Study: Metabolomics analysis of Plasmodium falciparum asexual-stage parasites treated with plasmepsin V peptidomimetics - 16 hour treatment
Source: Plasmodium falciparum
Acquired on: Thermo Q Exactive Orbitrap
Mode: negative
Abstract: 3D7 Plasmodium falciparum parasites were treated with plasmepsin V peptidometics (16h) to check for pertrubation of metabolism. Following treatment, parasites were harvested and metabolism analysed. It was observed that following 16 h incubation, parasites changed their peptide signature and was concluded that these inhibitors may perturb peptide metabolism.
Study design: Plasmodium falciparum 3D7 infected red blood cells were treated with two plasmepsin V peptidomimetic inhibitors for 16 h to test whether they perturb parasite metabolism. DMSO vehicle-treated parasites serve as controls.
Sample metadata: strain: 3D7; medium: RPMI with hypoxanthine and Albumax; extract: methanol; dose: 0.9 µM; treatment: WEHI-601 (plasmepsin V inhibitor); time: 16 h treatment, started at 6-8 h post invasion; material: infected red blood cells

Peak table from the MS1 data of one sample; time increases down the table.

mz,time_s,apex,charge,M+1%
252.004,920,6.5e4,-,-
612.642,921,2.6e5,-,-
162.954,921,2.1e5,-,-
776.598,921,1.0e5,-,-
396.935,921,8.0e4,-,-
852.512,921,7.3e4,-,-
538.728,922,3.0e5,1,7
422.952,922,1.5e5,-,-
555.708,922,1.1e5,-,-
752.553,922,1.0e5,-,-
812.557,922,9.8e4,-,-
346.056,922,8.9e4,-,-
587.708,922,7.7e4,-,-
501.934,922,5.7e4,-,-
177.931,923,2.7e5,-,-
576.684,923,1.6e5,1,12
296.978,923,1.5e5,-,-
714.597,923,1.3e5,-,-
173.016,923,1.3e5,-,-
606.685,923,1.0e5,1,55
524.707,923,1.0e5,-,-
116.975,923,9.9e4,-,-
678.502,924,3.5e5,-,-
360.862,924,2.9e5,-,-
116.951,924,1.6e5,-,-
199.909,924,1.3e5,-,-
706.642,924,7.1e4,-,-
375.777,924,6.1e4,-,-
574.686,925,2.9e5,-,-
476.727,925,2.3e5,-,-
392.783,925,1.4e5,-,-
500.772,925,1.2e5,-,-
556.708,925,1.1e5,-,-
440.771,925,1.1e5,-,-
656.664,925,9.4e4,-,-
420.800,925,6.0e4,-,-
475.731,925,5.6e4,-,-
400.816,926,3.2e5,-,-
600.729,926,1.0e5,-,-
624.665,926,7.7e4,-,-
655.666,927,1.1e5,-,-
687.664,927,7.0e4,-,-
296.824,927,5.6e4,-,-
206.947,928,2.6e5,-,-
98.949,928,1.8e5,-,-
437.777,928,1.1e5,-,-
526.706,928,7.4e4,-,-
686.667,928,7.2e4,-,-
700.687,928,6.6e4,-,-
540.727,928,5.9e4,-,-
598.731,929,2.1e5,-,-
432.738,929,1.9e5,-,-
244.903,929,1.4e5,-,-
320.844,929,8.2e4,-,-
890.467,929,6.4e4,-,-
626.662,929,5.9e4,-,-
267.039,930,2.9e5,-,-
218.914,930,2.8e5,-,-
344.859,930,9.1e4,-,-
307.115,931,1.7e5,1,11
526.361,931,9.2e4,1,26
737.644,931,7.6e4,-,-
694.624,931,6.0e4,-,-
712.600,932,1.8e5,-,-
116.968,932,1.3e5,-,-
337.821,932,1.3e5,-,-
340.814,932,1.2e5,-,-
605.686,932,1.1e5,-,-
160.964,932,1.0e5,-,-
261.909,932,9.7e4,-,-
227.008,932,6.2e4,-,-
366.996,932,5.8e4,-,-
161.953,933,3.5e5,-,-
614.641,933,1.5e5,-,-
256.871,933,1.5e5,-,-
116.971,933,1.0e5,-,-
160.968,933,7.0e4,-,-
236.820,933,6.8e4,-,-
116.945,934,1.6e5,-,-
141.974,934,1.5e5,-,-
224.166,934,1.4e5,-,-
97.984,934,1.4e5,-,-
276.854,934,1.1e5,-,-
160.926,934,1.1e5,-,-
358.799,934,9.4e4,-,-
116.976,934,8.2e4,-,-
725.620,934,7.3e4,-,-
233.078,934,6.7e4,-,-
334.126,935,1.9e5,-,-
118.964,935,1.5e5,-,-
299.865,935,8.3e4,-,-
498.774,936,3.3e5,-,-
638.686,936,2.5e5,-,-
155.919,936,9.5e4,-,-
898.600,936,5.5e4,-,-
184.986,937,1.5e5,-,-
171.041,937,1.2e5,-,-
236.886,937,7.7e4,-,-
568.653,937,7.6e4,-,-
876.555,937,7.2e4,-,-
938.554,937,6.5e4,-,-
594.663,937,6.2e4,-,-
788.514,937,5.9e4,-,-
514.683,938,2.1e5,-,-
134.970,938,1.1e5,-,-
174.924,938,1.0e5,-,-
679.505,938,9.9e4,-,-
315.880,938,9.1e4,-,-
640.684,938,7.3e4,-,-
378.770,938,7.0e4,-,-
644.642,938,6.2e4,-,-
237.865,939,3.4e5,-,-
674.644,939,3.3e5,1,32
131.083,939,1.6e5,-,-
212.044,939,1.4e5,-,-
537.730,939,1.4e5,-,-
698.690,939,1.2e5,-,-
141.991,939,9.6e4,-,-
341.904,939,8.4e4,-,-
233.934,939,8.1e4,-,-
217.919,939,6.7e4,-,-
417.815,939,6.0e4,-,-
262.903,940,2.7e5,-,-
197.958,940,1.3e5,-,-
782.543,940,1.1e5,1,46
505.729,940,9.6e4,-,-
798.645,940,8.0e4,-,-
586.708,940,8.0e4,-,-
239.968,940,7.6e4,-,-
626.664,940,5.6e4,-,-
242.895,940,1.9e5,-,-
279.903,940,1.5e5,-,-
836.603,940,1.3e5,-,-
241.948,940,1.1e5,-,-
637.688,940,8.7e4,-,-
850.512,940,7.9e4,-,-
441.860,940,7.4e4,-,-
694.620,940,6.1e4,-,-
247.034,941,2.9e5,-,-
379.860,941,1.3e5,-,-
330.204,941,1.1e5,-,-
479.815,941,1.1e5,-,-
105.039,941,9.2e4,-,-
838.600,941,8.3e4,-,-
657.664,941,6.7e4,1,31
399.821,941,6.2e4,-,-
912.512,941,5.7e4,-,-
874.558,942,7.6e4,-,-
160.002,943,3.4e5,-,-
116.974,943,1.2e5,-,-
625.665,943,9.0e4,-,-
354.821,943,7.7e4,-,-
650.598,944,1.5e5,1,12
483.184,944,1.2e5,1,16
575.686,944,9.6e4,-,-
200.942,944,7.3e4,-,-
695.621,944,5.5e4,-,-
229.012,945,3.1e5,-,-
525.707,945,1.2e5,-,-
814.553,945,8.6e4,-,-
676.643,946,2.5e5,1,8
117.963,946,2.4e5,-,-
736.645,946,2.3e5,-,-
774.600,946,1.2e5,-,-
506.729,946,9.7e4,-,-
888.470,946,7.2e4,-,-
160.923,946,5.5e4,-,-
254.862,947,2.2e5,-,-
116.952,947,1.3e5,-,-
487.751,947,8.9e4,-,-
116.943,947,8.2e4,-,-
269.088,948,5.5e4,-,-
693.626,949,6.1e4,-,-
394.780,949,5.9e4,-,-
160.936,950,9.3e4,-,-
643.649,950,6.1e4,-,-
236.836,950,5.7e4,-,-
593.667,950,5.7e4,-,-
706.243,950,5.4e4,-,-
116.967,951,1.1e5,-,-
592.677,952,5.5e4,-,-
648.620,953,1.3e5,-,-
610.664,953,1.1e5,-,-
116.946,953,1.0e5,-,-
410.748,954,2.9e5,-,-
548.660,954,1.4e5,-,-
672.663,954,1.3e5,-,-
710.623,954,1.2e5,1,38
748.579,954,9.1e4,-,-
116.953,954,8.4e4,-,-
434.795,954,8.1e4,-,-
510.704,955,1.8e5,-,-
572.706,955,1.3e5,-,-
466.717,955,1.1e5,-,-
784.556,955,7.1e4,-,-
119.050,955,5.6e4,-,-
472.750,956,3.4e5,-,-
546.680,956,1.6e5,-,-
584.639,956,1.4e5,-,-
412.747,956,1.2e5,-,-
